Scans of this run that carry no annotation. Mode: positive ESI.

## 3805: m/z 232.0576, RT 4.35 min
> 56.0503,21
> 61.0101,31
> 83.0002,37
> 85.0303,100
> 111.0056,27
> 112.0281,27
> 126.0410,27
> 139.0291,27
> 154.0391,21
> 156.0164,27

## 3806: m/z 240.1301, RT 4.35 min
> 45.0363,25
> 58.0683,25
> 61.0134,25
> 70.0573,25
> 76.0365,25
> 85.0342,25
> 86.1015,25
> 98.9777,100
> 112.0266,75
> 122.1010,50

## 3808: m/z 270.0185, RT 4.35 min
> 56.9663,18
> 81.9982,25
> 93.9987,4
> 102.9555,17
> 103.9275,6
> 104.1095,100
> 112.0117,5
> 119.9582,5
> 142.0027,18
> 188.0111,24

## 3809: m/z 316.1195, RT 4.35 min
> 56.9663,6
> 70.0656,5
> 98.9763,100
> 100.1148,5
> 104.1095,41
> 105.1099,13
> 112.9971,5
> 142.0027,6
> 183.0057,33
> 188.0092,5

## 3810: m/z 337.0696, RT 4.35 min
> 56.9652,10
> 81.9995,12
> 102.9541,15
> 109.9921,5
> 112.0088,8
> 119.9212,6
> 142.0043,10
> 144.0194,9
> 188.0111,100
> 206.0223,11

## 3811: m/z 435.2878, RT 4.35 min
> 60.0839,1
> 85.0316,10
> 144.1038,2
> 159.0716,5
> 188.0149,2
> 218.1455,100

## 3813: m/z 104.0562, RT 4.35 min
> 42.0351,1
> 43.0194,2
> 44.0514,33
> 45.0363,30
> 56.0513,1
> 58.0683,65
> 59.0750,8
> 60.0838,100
> 61.0123,2

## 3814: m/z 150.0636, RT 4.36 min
> 44.9807,2
> 56.0513,73
> 61.0123,100
> 74.0255,5
> 84.0470,2
> 87.0285,4
> 102.0576,2
> 104.0550,1

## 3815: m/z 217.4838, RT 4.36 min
> 56.0513,4
> 57.0352,3
> 60.0817,4
> 61.0123,4
> 85.0303,100
> 144.1037,1

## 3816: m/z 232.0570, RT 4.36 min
> 56.0513,6
> 57.0331,6
> 61.0123,12
> 83.0002,12
> 85.0303,100
> 104.0564,6
> 111.0085,7
> 112.0295,6
> 126.0441,10
> 139.0273,7

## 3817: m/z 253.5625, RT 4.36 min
> 56.0524,37
> 56.9662,37
> 61.0134,37
> 81.9956,55
> 83.0002,37
> 85.0316,37
> 103.9245,37
> 104.0550,100
> 118.9551,55
> 188.0129,92

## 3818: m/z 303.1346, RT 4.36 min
> 86.1015,67
> 98.9776,67
> 104.0550,100
> 110.0702,67
> 146.0554,67
> 154.0251,67
> 172.0342,100
> 188.0110,100
> 224.1033,100
> 257.1191,100

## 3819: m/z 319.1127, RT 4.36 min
> 56.9652,20
> 81.9981,16
> 102.9583,13
> 103.9274,9
> 119.9212,8
> 142.0043,18
> 144.0210,7
> 170.0547,6
> 188.0110,100
> 206.0202,10

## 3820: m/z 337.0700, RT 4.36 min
> 56.9662,7
> 81.9981,13
> 102.9554,12
> 103.9260,4
> 115.9864,3
> 118.9505,6
> 142.0059,10
> 144.0177,6
> 188.0129,100
> 206.0242,6

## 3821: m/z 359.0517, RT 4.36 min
> 56.9652,9
> 81.9994,9
> 98.9790,9
> 102.9526,9
> 170.0529,18
> 188.0129,100
> 240.9970,13
> 256.9771,13
> 257.9716,18
> 359.0530,85

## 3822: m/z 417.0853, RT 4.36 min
> 116.0788,50
> 154.1978,25
> 180.8825,25
> 186.9276,25
> 194.2103,25
> 256.9749,50
> 268.0267,50
> 286.0428,75
> 304.0001,100
> 359.0477,100

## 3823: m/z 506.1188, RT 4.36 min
> 55.0813,2
> 73.9022,2
> 172.0434,3
> 348.0473,3
> 349.0417,3
> 357.0533,3
> 375.0754,6
> 393.0173,3
> 488.1445,8
> 506.1174,100

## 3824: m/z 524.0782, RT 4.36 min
> 40.9434,2
> 127.1510,1
> 155.0278,1
> 291.9630,2
> 356.0449,2
> 375.0917,2
> 482.9821,2
> 506.1237,24
> 522.4411,2
> 524.0742,100

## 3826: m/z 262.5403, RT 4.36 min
> 44.9741,20
> 56.9683,40
> 61.0112,40
> 71.9329,20
> 81.9956,40
> 82.9951,20
> 102.9554,40
> 117.9303,40
> 126.9894,40
> 188.0167,100

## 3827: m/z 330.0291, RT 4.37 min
> 56.9662,23
> 86.0976,23
> 98.9888,23
> 104.0550,23
> 113.9896,23
> 142.0076,23
> 150.0585,23
> 188.0129,100
> 198.9789,57
> 270.0252,34

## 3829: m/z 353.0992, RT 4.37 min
> 56.9662,21
> 67.9826,9
> 102.9540,11
> 142.0043,9
> 147.0149,15
> 176.0425,16
> 186.0333,21
> 188.0110,100
> 204.0420,81
> 353.0995,14

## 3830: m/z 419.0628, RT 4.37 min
> 71.0856,27
> 149.0291,27
> 188.0110,55
> 204.0441,41
> 270.0691,27
> 288.0238,27
> 357.0533,27
> 359.0530,69
> 401.1076,100
> 419.0645,55

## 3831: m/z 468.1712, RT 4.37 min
> 150.0620,8
> 188.0110,20
> 286.1117,8
> 303.1431,12
> 316.8830,8
> 319.1109,20
> 320.0405,8
> 337.0658,100
> 357.0771,8
> 365.9753,8

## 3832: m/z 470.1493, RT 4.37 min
> 150.0603,9
> 188.0148,13
> 304.0638,17
> 305.1332,13
> 321.0847,100
> 328.0447,13
> 337.0709,13
> 339.0684,13
> 368.9818,9
> 410.0597,9

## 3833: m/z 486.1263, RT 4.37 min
> 56.9620,4
> 104.0621,4
> 111.1166,4
> 188.0090,11
> 292.0399,7
> 320.0505,7
> 321.0898,22
> 328.0473,11
> 337.0709,100
> 355.0750,7

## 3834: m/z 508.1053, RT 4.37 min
> 113.8846,20
> 153.8490,20
> 162.0006,20
> 172.0453,40
> 188.0110,40
> 213.0382,40
> 337.0684,80
> 343.0653,40
> 359.0530,100
> 490.1462,100

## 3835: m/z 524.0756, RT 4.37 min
> 60.0337,1
> 104.1123,1
> 106.0514,1
> 172.0453,1
> 188.0707,1
> 359.0610,4
> 375.0264,3
> 506.1237,13
> 508.0954,4
> 524.0742,100

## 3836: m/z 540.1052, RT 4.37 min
> 150.0448,3
> 152.9612,3
> 233.9608,6
> 316.8880,3
> 361.9856,3
> 372.2366,3
> 391.1139,6
> 472.9567,6
> 524.0710,38
> 540.1011,100

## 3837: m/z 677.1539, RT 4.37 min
> 56.9811,6
> 194.0302,11
> 210.0580,6
> 210.9837,6
> 239.1244,6
> 292.1023,11
> 294.8397,6
> 344.9160,6
> 540.1141,23
> 677.1561,100

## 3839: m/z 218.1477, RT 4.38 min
> 57.0363,2
> 60.0828,3
> 85.0316,100
> 144.1071,1

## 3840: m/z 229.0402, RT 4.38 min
> 56.9652,5
> 60.0839,2
> 81.9969,8
> 85.0316,100
> 93.9987,3
> 98.9609,1
> 103.9246,3
> 118.9505,1
> 142.0010,2
> 144.1071,1

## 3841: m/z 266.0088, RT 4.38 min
> 56.9673,67
> 81.9969,67
> 87.9725,67
> 98.9595,67
> 109.9980,67
> 117.9273,67
> 129.9250,67
> 133.9623,67
> 139.9835,67
> 141.9960,100

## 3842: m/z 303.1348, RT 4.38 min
> 44.0496,40
> 56.9641,40
> 86.1002,80
> 110.0762,100
> 170.0548,60
> 172.0325,60
> 210.1029,60
> 213.1409,60
> 243.0589,80
> 255.1287,60

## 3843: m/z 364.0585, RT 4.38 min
> 132.0756,14
> 180.9809,28
> 188.0072,28
> 192.0094,41
> 204.0080,28
> 216.0334,28
> 243.0502,28
> 304.1449,28
> 323.1380,100
> 346.0028,28

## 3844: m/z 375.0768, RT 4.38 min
> 40.0064,14
> 46.0607,14
> 54.9562,14
> 228.0040,29
> 243.9822,29
> 256.9750,72
> 274.0167,29
> 284.0167,29
> 355.0831,29
> 375.0783,100

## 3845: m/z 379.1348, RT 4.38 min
> 56.9663,7
> 102.9527,7
> 118.9475,4
> 142.0043,4
> 170.0548,9
> 188.0091,100
> 189.0106,7
> 214.1002,7
> 302.0798,9
> 319.1136,58

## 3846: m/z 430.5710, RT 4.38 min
> 186.9431,25
> 188.0111,100
> 214.9627,25
> 286.0429,100
> 302.0578,25
> 319.1136,50
> 328.0475,75
> 330.0257,50
> 348.0580,50
> 356.0504,75

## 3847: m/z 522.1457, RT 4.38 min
> 67.9815,4
> 73.0313,4
> 123.1437,4
> 126.9246,4
> 151.0312,4
> 184.0185,4
> 188.0689,4
> 260.0095,4
> 402.1104,13
> 522.1490,100

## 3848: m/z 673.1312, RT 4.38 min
> 120.8557,16
> 138.9959,16
> 162.9250,16
> 211.0676,16
> 221.8140,16
> 241.7898,16
> 381.7928,33
> 522.1459,33
> 524.0616,100
> 542.0497,33

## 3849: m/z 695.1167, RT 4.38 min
> 48.0718,50
> 109.9715,50
> 124.8730,50
> 145.1686,50
> 203.8374,50
> 216.8625,50
> 306.7189,50
> 524.0905,100
> 542.0890,100
> 665.1926,100

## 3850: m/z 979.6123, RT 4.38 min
> 194.0264,5
> 196.0282,5
> 229.7581,5
> 310.9371,5
> 381.0161,5
> 514.6010,5
> 589.9615,5
> 695.1318,11
> 949.7145,11
> 979.6048,100

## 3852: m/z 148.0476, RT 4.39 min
> 44.9826,6
> 46.9963,33
> 58.0651,4
> 60.0850,6
> 74.0074,100
> 79.9407,2
> 85.0511,4
> 88.0239,23
> 102.0051,11
> 120.0182,6

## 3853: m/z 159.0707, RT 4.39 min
> 46.9972,5
> 54.9854,45
> 71.9532,20
> 98.9763,100
> 105.0710,7
> 115.0605,7
> 117.0560,17
> 130.0660,10
> 132.0869,10
> 142.0747,7

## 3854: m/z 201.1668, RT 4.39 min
> 54.9843,11
> 83.0502,26
> 85.0005,6
> 92.0603,6
> 98.9777,100
> 100.0783,67
> 119.0701,19
> 120.0829,11
> 142.0914,11
> 155.0489,23

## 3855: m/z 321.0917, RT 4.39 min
> 61.0112,35
> 98.9777,52
> 104.1095,100
> 144.0329,35
> 155.0489,35
> 172.0343,69
> 182.0355,35
> 190.0108,69
> 199.0801,35
> 208.0181,35

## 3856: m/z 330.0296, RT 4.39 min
> 56.9694,40
> 70.0667,60
> 98.9861,60
> 104.1066,40
> 170.0529,40
> 188.0130,100
> 198.9809,80
> 216.9639,40
> 217.1254,40
> 270.0207,40

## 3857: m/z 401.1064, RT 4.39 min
> 56.0535,15
> 78.8912,15
> 86.0976,15
> 188.0091,15
> 192.0055,15
> 198.9849,30
> 216.9619,15
> 256.9818,45
> 270.0184,30
> 341.0979,100

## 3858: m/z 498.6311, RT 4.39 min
> 133.9655,100
> 172.0361,100
> 194.8416,100
> 209.0551,100
> 220.2324,100
> 252.0225,100
> 270.0438,100
> 283.9338,100
> 284.1849,100
> 341.0953,100

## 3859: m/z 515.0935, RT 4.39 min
> 161.9220,50
> 216.1181,50
> 237.9980,50
> 254.1330,50
> 286.0334,50
> 384.1553,100
> 455.0094,100
> 455.2313,100
> 474.1956,100
> 499.0948,100

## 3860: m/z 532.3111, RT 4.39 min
> 86.0950,3
> 96.0357,3
> 143.0227,10
> 384.2297,7
> 401.1022,10
> 472.1779,27
> 491.1239,7
> 509.1923,7
> 515.1176,13
> 532.3074,100

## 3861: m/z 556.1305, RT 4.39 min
> 117.8419,25
> 118.0632,25
> 128.9258,25
> 181.1359,25
> 213.1307,25
> 241.1281,25
> 436.0375,50
> 532.0804,50
> 532.3268,75
> 556.1376,100

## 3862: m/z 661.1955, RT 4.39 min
> 86.0976,20
> 140.1032,20
> 189.8268,20
> 194.0342,20
> 359.3276,20
> 471.1524,20
> 552.8978,20
> 556.1376,40
> 556.5652,40
> 661.1862,100

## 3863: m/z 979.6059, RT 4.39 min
> 76.0427,6
> 101.0436,6
> 211.9996,6
> 249.0262,6
> 327.2309,6
> 361.2215,6
> 415.7857,6
> 575.9546,6
> 595.6621,6
> 979.6136,100

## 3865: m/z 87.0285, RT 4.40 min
> 40.0225,20
> 41.0388,17
> 42.0342,20
> 44.0599,20
> 45.0562,20
> 53.0048,20
> 57.0554,40
> 65.8878,20
> 70.9957,100
> 72.0057,40

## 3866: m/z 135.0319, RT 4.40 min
> 40.0287,11
> 42.0488,6
> 43.0536,28
> 44.0506,100
> 45.0562,60
> 46.0731,74
> 46.9751,17
> 60.9915,11
> 63.0099,11
> 89.1164,53

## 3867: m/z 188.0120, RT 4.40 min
> 56.9652,51
> 72.0821,22
> 79.9835,16
> 81.9983,55
> 91.0586,27
> 98.9610,22
> 103.9275,49
> 118.0694,100
> 143.0783,27
> 146.0641,27

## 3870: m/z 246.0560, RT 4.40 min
> 69.0716,7
> 70.0338,7
> 71.9545,7
> 81.9995,7
> 86.1003,10
> 98.9777,100
> 110.0261,10
> 113.1107,13
> 141.1066,17
> 166.0849,10

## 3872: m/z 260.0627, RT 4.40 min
> 54.9854,2
> 84.0471,3
> 86.0977,8
> 98.9777,100
> 101.0734,2
> 116.9968,2
> 130.0533,8
> 140.0119,2
> 147.0884,2
> 159.0043,2

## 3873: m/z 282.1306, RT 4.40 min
> 54.9854,3
> 56.9652,3
> 86.0964,3
> 98.9763,56
> 150.0811,100
> 151.0537,3
> 152.0797,3
> 173.8734,3
> 176.0073,3
> 240.9952,11

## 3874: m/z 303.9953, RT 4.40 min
> 98.9791,50
> 150.0811,100
> 154.9371,50
> 173.0350,50
> 184.9502,50
> 198.1157,50
> 200.9525,50
> 202.9477,50
> 218.9497,50
> 257.9584,50

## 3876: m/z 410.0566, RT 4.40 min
> 86.0990,7
> 98.9847,4
> 132.1064,4
> 204.0423,7
> 214.9587,14
> 252.0606,28
> 256.9729,15
> 328.0503,100
> 346.0632,7
> 369.0984,7

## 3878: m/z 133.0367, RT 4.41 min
> 40.0287,15
> 41.0397,48
> 42.0443,26
> 44.0515,100
> 44.9817,54
> 61.0123,62
> 70.0774,45
> 72.0046,38
> 86.1003,17
> 87.1021,68

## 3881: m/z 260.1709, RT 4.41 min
> 54.9875,1
> 56.9695,1
> 71.9533,2
> 84.0484,6
> 86.0990,8
> 98.9777,100
> 130.0565,7
> 147.0782,3
> 154.9353,2
> 159.0008,2

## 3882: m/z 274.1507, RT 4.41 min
> 44.0515,56
> 82.0033,12
> 86.1003,30
> 98.9777,100
> 124.0547,24
> 130.0517,18
> 142.0698,18
> 168.0960,24
> 192.0057,18
> 214.0983,24

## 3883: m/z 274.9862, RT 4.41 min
> 44.0506,29
> 50.9100,10
> 60.9597,20
> 86.1003,20
> 98.9749,100
> 102.9755,29
> 155.0350,20
> 196.9484,20
> 197.0963,20
> 214.9628,29

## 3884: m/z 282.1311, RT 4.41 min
> 86.0977,2
> 98.0627,2
> 98.9749,26
> 109.9952,2
> 150.0811,100
> 152.0693,2
> 187.0201,2
> 196.0264,2
> 198.0762,2
> 240.9952,8

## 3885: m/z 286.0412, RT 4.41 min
> 56.9663,33
> 67.9803,33
> 70.0656,43
> 98.9763,43
> 147.0202,33
> 154.9406,43
> 156.9518,33
> 170.0549,33
> 172.9481,33
> 204.0383,100

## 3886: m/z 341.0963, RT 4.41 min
> 86.0990,9
> 98.9777,17
> 99.9870,9
> 100.9745,9
> 154.9336,13
> 172.9444,9
> 196.9602,9
> 214.9587,100
> 258.9706,21
> 341.0929,17

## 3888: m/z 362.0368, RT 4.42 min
> 98.9791,48
> 170.0586,24
> 171.0607,24
> 190.0032,48
> 214.9608,100
> 260.9646,60
> 269.9724,36
> 270.9778,60
> 302.1606,36
> 362.0369,36

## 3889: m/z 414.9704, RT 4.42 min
> 98.9777,11
> 228.0445,7
> 243.0569,7
> 256.9729,100
> 270.0555,14
> 274.9832,11
> 289.0554,7
> 312.0809,7
> 314.0826,7
> 338.1353,7

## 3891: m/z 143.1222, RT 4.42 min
> 40.0589,43
> 40.9578,43
> 41.9914,43
> 43.0203,50
> 46.9712,43
> 71.9544,100
> 82.9951,50
> 84.9979,50
> 88.9532,50
> 101.9725,50

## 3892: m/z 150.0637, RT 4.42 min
> 44.9807,3
> 56.0514,69
> 58.9962,1
> 61.0123,100
> 72.0033,1
> 74.0255,8
> 84.0457,3
> 87.0286,5
> 102.0591,2
> 104.0550,2

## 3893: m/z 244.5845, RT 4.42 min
> 56.0503,100
> 56.9673,12
> 61.0112,89
> 67.9826,16
> 74.0267,12
> 87.0312,12
> 101.0125,12
> 102.0562,12
> 102.9726,40
> 114.0422,12

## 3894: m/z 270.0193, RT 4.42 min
> 56.9662,29
> 81.9969,87
> 86.9604,20
> 102.9540,68
> 104.1095,33
> 109.9921,25
> 118.9490,25
> 142.0026,100
> 144.0160,25
> 188.0168,73

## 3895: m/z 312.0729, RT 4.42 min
> 56.9641,13
> 72.9617,9
> 82.0020,9
> 98.9818,21
> 170.0511,100
> 182.9866,13
> 188.0110,17
> 198.9829,88
> 230.0776,17
> 312.0756,17

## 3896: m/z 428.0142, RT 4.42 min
> 53.9389,12
> 170.0511,35
> 198.9809,35
> 270.0183,58
> 325.0481,35
> 329.0536,35
> 343.0576,23
> 346.0105,100
> 368.0377,23
> 428.0161,23

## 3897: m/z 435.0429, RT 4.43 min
> 52.0605,20
> 72.0832,40
> 94.0600,20
> 155.0839,20
> 169.1378,40
> 304.1423,40
> 346.0132,40
> 375.0836,40
> 417.0876,60
> 435.0372,100

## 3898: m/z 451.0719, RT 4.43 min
> 216.0643,31
> 286.0381,31
> 304.0026,31
> 320.1638,46
> 350.0402,31
> 355.0697,31
> 360.0231,31
> 369.0170,31
> 410.0541,31
> 451.0668,100

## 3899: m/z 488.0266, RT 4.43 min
> 155.8953,50
> 165.0955,50
> 186.1925,50
> 214.9605,50
> 218.8226,50
> 256.9659,50
> 260.7079,50
> 312.9352,100
> 346.0158,100
> 375.1163,100

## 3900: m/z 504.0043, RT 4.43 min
> 59.9249,20
> 89.9075,20
> 152.0328,20
> 194.9691,20
> 314.9646,40
> 346.0132,100
> 357.1171,40
> 362.0472,40
> 364.0207,40
> 488.1664,40

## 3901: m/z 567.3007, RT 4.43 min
> 57.9078,33
> 102.0363,33
> 122.9379,33
> 153.8734,33
> 184.0719,33
> 204.0361,33
> 434.2637,67
> 462.2445,67
> 504.1750,100
> 507.1646,100

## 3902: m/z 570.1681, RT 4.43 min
> 43.9023,9
> 53.0078,9
> 74.0098,9
> 100.8770,9
> 129.1045,9
> 243.0851,18
> 261.1642,18
> 510.1123,18
> 526.0096,18
> 570.1678,100

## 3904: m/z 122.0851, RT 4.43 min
> 41.0397,16
> 45.0335,14
> 48.9871,14
> 53.0416,16
> 56.0524,79
> 57.0363,100
> 62.9273,32
> 69.0376,16
> 74.0618,16
> 93.0487,16

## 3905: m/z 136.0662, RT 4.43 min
> 43.0526,4
> 45.0570,4
> 52.0818,4
> 55.0187,4
> 56.0493,4
> 65.0383,9
> 92.0280,13
> 94.0409,13
> 119.0379,100
> 136.0622,41

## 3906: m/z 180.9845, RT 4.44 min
> 54.9864,6
> 71.9532,3
> 98.9776,100

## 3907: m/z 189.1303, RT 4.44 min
> 44.0505,10
> 54.9854,5
> 56.9684,2
> 70.0667,6
> 71.9520,4
> 72.0820,4
> 86.0989,56
> 98.9776,100
> 106.9710,3
> 132.1046,2

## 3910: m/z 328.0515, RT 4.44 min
> 98.9790,85
> 154.9404,5
> 156.0006,6
> 196.9462,13
> 198.9670,6
> 200.9762,6
> 214.9605,100
> 232.9645,6
> 270.9752,6
> 328.0525,20

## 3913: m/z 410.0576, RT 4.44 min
> 98.9776,6
> 154.9369,5
> 198.9670,3
> 204.0341,3
> 214.9605,18
> 252.0626,11
> 256.9794,15
> 328.0499,100
> 346.0654,9
> 369.1250,5

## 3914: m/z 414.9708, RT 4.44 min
> 98.9734,7
> 103.9002,7
> 169.1378,7
> 214.9605,10
> 256.9727,100
> 270.0599,10
> 312.0681,10
> 314.0798,10
> 328.0474,26
> 346.0707,10

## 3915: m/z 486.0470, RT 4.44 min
> 86.1002,28
> 128.0432,9
> 140.9445,9
> 147.1274,9
> 172.2076,9
> 214.9647,19
> 256.9659,28
> 311.0312,19
> 312.9302,19
> 328.0525,100

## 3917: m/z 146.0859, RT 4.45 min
> 41.0379,2
> 43.0194,7
> 44.0160,3
> 45.0344,5
> 69.0354,6
> 84.0857,2
> 86.0625,100
> 87.0470,4

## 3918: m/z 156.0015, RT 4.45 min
> 56.0514,25
> 56.9705,25
> 70.0691,50
> 70.9577,50
> 83.0630,50
> 85.0770,50
> 86.0664,75
> 93.0514,50
> 110.0747,100
> 142.9539,75

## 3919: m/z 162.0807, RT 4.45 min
> 41.0424,4
> 43.0001,2
> 56.0493,31
> 70.0291,2
> 71.0513,2
> 83.0579,2
> 84.0457,100
> 85.0317,4
> 116.0804,4
> 134.0779,4

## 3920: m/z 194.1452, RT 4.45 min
> 43.0204,25
> 44.0524,50
> 70.0691,50
> 81.0339,25
> 86.0611,25
> 88.0767,100
> 108.0771,25
> 124.1580,25
> 146.0624,25
> 150.1155,25

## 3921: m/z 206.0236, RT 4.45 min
> 82.9990,100
> 98.9819,10
> 101.0126,15
> 111.0041,38
> 118.0770,10
> 119.0686,25
> 124.0296,56
> 144.0785,10
> 145.0908,10
> 147.0662,47

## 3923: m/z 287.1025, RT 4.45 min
> 43.0471,20
> 66.9104,20
> 98.9749,80
> 102.9555,40
> 112.0103,100
> 141.9860,40
> 156.0007,100
> 187.0277,40
> 188.0111,80
> 214.9648,60

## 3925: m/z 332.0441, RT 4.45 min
> 86.0924,19
> 98.9861,19
> 134.0323,19
> 136.0640,100
> 137.0609,19
> 213.0508,19
> 218.9538,19
> 228.9090,19
> 231.0829,19
> 312.0634,39

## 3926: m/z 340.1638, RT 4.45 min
> 98.9777,38
> 102.0563,28
> 120.0829,100
> 129.0695,28
> 147.0832,28
> 166.0939,47
> 207.1192,28
> 240.9973,38
> 256.9729,60
> 257.9741,89

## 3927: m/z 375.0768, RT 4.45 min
> 55.9694,15
> 98.9777,44
> 120.0891,29
> 123.9060,15
> 129.0663,15
> 214.9607,29
> 227.1285,29
> 256.9661,100
> 290.0550,29
> 375.0785,58

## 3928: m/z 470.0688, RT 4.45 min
> 102.9940,6
> 134.0648,6
> 169.1525,13
> 188.0901,6
> 252.0605,13
> 256.9774,19
> 328.0476,100
> 330.0845,13
> 410.0743,13
> 470.0642,19

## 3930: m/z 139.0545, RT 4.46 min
> 48.9282,7
> 56.9663,100
> 66.0362,27
> 68.0510,13
> 81.0453,7
> 93.0447,67
> 93.8721,7
> 95.0632,13
> 97.0424,13
> 121.0458,27

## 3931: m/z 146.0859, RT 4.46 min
> 41.0397,1
> 43.0204,8
> 44.0132,3
> 45.0335,6
> 61.0112,2
> 68.0510,2
> 69.0342,13
> 82.0657,2
> 86.0611,100
> 87.0457,10

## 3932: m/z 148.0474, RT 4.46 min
> 41.0361,4
> 44.9807,11
> 46.9963,47
> 58.0662,8
> 60.0806,8
> 69.0377,11
> 74.0074,100
> 86.0625,25
> 88.0253,15
> 102.0023,19

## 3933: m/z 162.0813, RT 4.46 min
> 41.0397,6
> 56.0504,35
> 71.0525,2
> 84.0457,100
> 85.0317,3
> 99.0462,2
> 102.0563,3
> 113.0255,2
> 116.0728,4
> 118.0877,2

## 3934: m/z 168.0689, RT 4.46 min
> 45.0335,60
> 53.9482,40
> 84.0470,60
> 84.9967,40
> 86.0025,40
> 93.0772,40
> 103.0568,80
> 120.0829,100
> 121.0891,60
> 122.0918,100

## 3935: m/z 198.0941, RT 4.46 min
> 54.9865,5
> 69.0459,2
> 71.9556,2
> 96.0592,62
> 98.9777,100
> 110.0747,6
> 116.9861,2
> 138.0696,63
> 156.0797,2
> 162.0777,2

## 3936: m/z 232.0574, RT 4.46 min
> 61.0112,5
> 71.0501,5
> 82.9990,10
> 85.0317,100
> 96.0619,8
> 98.9777,18
> 100.9787,5
> 113.0120,8
> 126.0442,8
> 138.0696,13

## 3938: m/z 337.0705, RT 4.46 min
> 56.9663,50
> 78.9886,50
> 85.0304,50
> 91.0532,50
> 154.0898,100
> 182.0868,50
> 188.0188,75
> 198.9929,50
> 214.9545,50
> 291.1090,50

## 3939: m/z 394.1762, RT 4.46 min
> 86.0950,33
> 132.0999,22
> 142.0345,22
> 169.0667,33
> 170.0420,22
> 176.0763,22
> 180.9847,22
> 182.0868,22
> 236.0875,33
> 312.0708,100

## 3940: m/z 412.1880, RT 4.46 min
> 60.0458,19
> 116.0728,14
> 136.0787,31
> 165.0559,14
> 182.0887,47
> 223.1158,19
> 268.0246,14
> 269.1255,42
> 286.0383,100
> 334.1594,19

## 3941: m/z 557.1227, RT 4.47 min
> 132.1080,7
> 169.0667,15
> 182.0905,15
> 187.9668,7
> 286.0336,15
> 398.9914,15
> 399.1317,15
> 453.0452,15
> 497.1002,15
> 557.1226,100

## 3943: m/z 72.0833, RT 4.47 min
> 42.0397,100
> 43.9573,43
> 44.9901,43
> 45.8292,50
> 52.7309,50
> 56.0545,100
> 58.0961,50
> 61.1606,50
> 64.6163,50
> 72.0820,100

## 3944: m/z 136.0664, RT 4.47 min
> 42.9899,3
> 45.0533,3
> 46.0730,6
> 55.0302,6
> 61.9821,3
> 65.0179,6
> 67.0403,3
> 92.0239,16
> 109.0171,13
> 119.0394,100

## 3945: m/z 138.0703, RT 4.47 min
> 53.0406,25
> 65.0383,50
> 67.0541,25
> 69.0306,25
> 78.0347,75
> 92.0522,100
> 94.0654,75
> 96.0605,50
> 119.0409,50
> 136.0639,50

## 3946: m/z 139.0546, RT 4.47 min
> 41.0388,6
> 56.9662,27
> 65.0474,3
> 66.0361,27
> 68.0487,4
> 93.0460,100
> 95.0604,9
> 111.0929,3
> 121.0442,46
> 139.0572,4

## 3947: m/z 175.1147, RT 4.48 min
> 55.0552,28
> 56.0514,3
> 56.9652,3
> 60.0555,3
> 70.0667,19
> 72.0820,100
> 73.0157,3
> 88.0226,3
> 93.0446,3
> 98.9748,3

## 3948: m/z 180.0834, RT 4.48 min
> 45.0372,14
> 56.9652,100
> 61.0298,28
> 70.0655,14
> 72.0820,42
> 93.0473,14
> 95.0261,14
> 96.0564,42
> 110.0702,28
> 138.0745,42

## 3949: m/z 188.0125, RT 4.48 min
> 56.9673,18
> 58.0672,12
> 70.0691,12
> 72.0832,40
> 81.9969,35
> 100.0797,18
> 118.0677,100
> 142.0679,18
> 143.0765,42
> 144.0784,18

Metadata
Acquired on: ABI Sciex 6600 TripleTOF
Study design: Untargeted metabolomics of MCF-7 breast cancer cells comparing control cells with YEATS4 knockdown cells. The study tests how this histone crotonylation reader affects fatty acid metabolism. Pooled QC samples were also run.
Run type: pooled QC
Sample: treatment: quality control; sample source: MCF-7 cell; material: Breast cancer cells; chromatography: Reversed phase; ACQUITY UPLC BEH Amide (100 x 2.1mm,1.7um)
Title: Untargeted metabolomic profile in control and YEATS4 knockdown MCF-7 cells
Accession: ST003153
